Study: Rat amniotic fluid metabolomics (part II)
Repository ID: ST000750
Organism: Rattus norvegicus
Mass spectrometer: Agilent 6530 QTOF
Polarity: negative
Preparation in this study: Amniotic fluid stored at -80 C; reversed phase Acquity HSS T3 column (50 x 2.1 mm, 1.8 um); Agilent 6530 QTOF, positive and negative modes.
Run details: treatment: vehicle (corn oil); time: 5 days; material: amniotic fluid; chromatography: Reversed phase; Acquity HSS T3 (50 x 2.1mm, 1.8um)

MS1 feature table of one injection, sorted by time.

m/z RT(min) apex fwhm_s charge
260.902 25.33 9.8e2 7 -
194.926 25.33 9.8e2 3 -
871.622 25.34 1.7e3 6 1
793.598 25.34 1.5e3 6 1
726.546 25.34 1.5e3 6 1
933.591 25.34 9.1e2 5 1
924.591 25.34 9.0e2 8 1
871.614 25.34 1.7e3 5 1
203.972 25.34 1.7e3 18 -
362.946 25.34 1.5e3 13 -
369.240 25.34 1.1e3 19 -
886.541 25.35 1.3e3 5 -
880.510 25.35 9.4e2 5 -
698.503 25.36 1.6e3 4 1
852.660 25.36 1.4e3 6 1
232.916 25.36 1.3e3 7 -
602.529 25.36 1.2e3 4 1
284.927 25.36 1.0e3 13 -
818.533 25.37 1.9e3 6 1
880.614 25.37 1.2e3 4 -
162.932 25.37 1.1e3 28 -
856.608 25.38 2.8e3 9 -
842.630 25.38 2.1e3 5 1
938.602 25.38 1.8e3 5 1
148.936 25.43 9.7e2 8 -
874.581 25.45 2.2e3 6 1
936.553 25.45 1.0e3 6 1
830.638 25.45 9.9e2 3 -
796.561 25.45 1.6e3 6 1
195.810 25.47 1.9e3 5 -
184.902 25.47 1.2e3 8 -
169.837 25.47 9.7e2 4 -
127.871 25.48 9.8e2 9 -
776.560 25.49 2.1e3 17 -
304.913 25.50 2.1e3 40 -
230.871 25.54 2.5e3 11 -
260.904 25.54 1.4e3 14 -
284.924 25.54 1.1e3 13 -
249.842 25.54 1.0e3 14 -
162.934 25.54 9.5e2 12 -
135.898 25.55 1.8e3 29 -
245.892 25.55 1.1e3 13 -
132.870 25.55 2.4e3 16 -
183.856 25.55 1.4e3 17 -
259.872 25.55 1.3e3 20 -
840.617 25.56 1.2e3 5 1
155.866 25.58 1.2e3 30 -
744.556 25.59 3.1e3 5 1
232.913 25.59 1.5e3 10 -
268.857 25.59 9.8e2 9 -
829.645 25.60 2.5e3 6 1
215.872 25.60 9.1e2 25 -
794.571 25.60 1.3e3 6 1
184.904 25.60 1.1e3 16 -
270.845 25.61 1.1e3 6 -
918.551 25.62 1.1e3 7 1
140.902 25.62 9.1e2 5 -
822.581 25.63 2.3e3 7 1
195.812 25.63 1.8e3 15 -
968.583 25.63 1.2e3 7 1
890.570 25.63 1.2e3 7 -
362.947 25.63 1.1e3 4 -
900.596 25.64 3.0e3 7 1
962.567 25.64 1.2e3 7 -
218.957 25.65 1.6e3 48 -
207.922 25.65 1.3e3 4 -
193.941 25.65 9.1e2 8 -
230.870 25.66 1.8e3 6 -
882.623 25.66 9.9e2 6 -
378.918 25.67 1.4e3 147 -
289.917 25.67 1.1e3 17 -
174.871 25.67 1.0e3 10 -
173.929 25.68 4.7e3 29 -
138.895 25.68 2.2e3 25 -
651.476 25.68 1.6e3 5 1
372.902 25.68 1.3e3 28 -
362.941 25.68 9.8e2 7 -
846.635 25.69 1.6e3 8 1
203.972 25.69 1.4e3 14 -
923.646 25.70 3.4e3 7 1
115.921 25.70 3.3e3 110 -
985.615 25.70 1.6e3 7 1
991.636 25.70 1.4e3 6 1
941.609 25.71 1.6e3 7 1
845.631 25.72 3.2e3 6 -
207.924 25.72 1.4e3 28 -
913.623 25.72 1.0e3 7 1
283.264 25.73 2.8e3 135 -
269.839 25.73 9.5e2 9 -
197.811 25.74 1.8e3 7 -
268.853 25.74 1.1e3 14 -
260.905 25.75 1.3e3 8 -
776.560 25.75 1.2e3 6 1
232.916 25.75 1.2e3 11 -
395.389 25.75 1.5e3 5 -
270.850 25.75 9.9e2 17 -
182.900 25.80 1.1e3 32 -
278.874 25.83 1.2e3 4 -
328.892 25.84 9.0e2 42 -
215.875 25.85 1.0e3 7 -
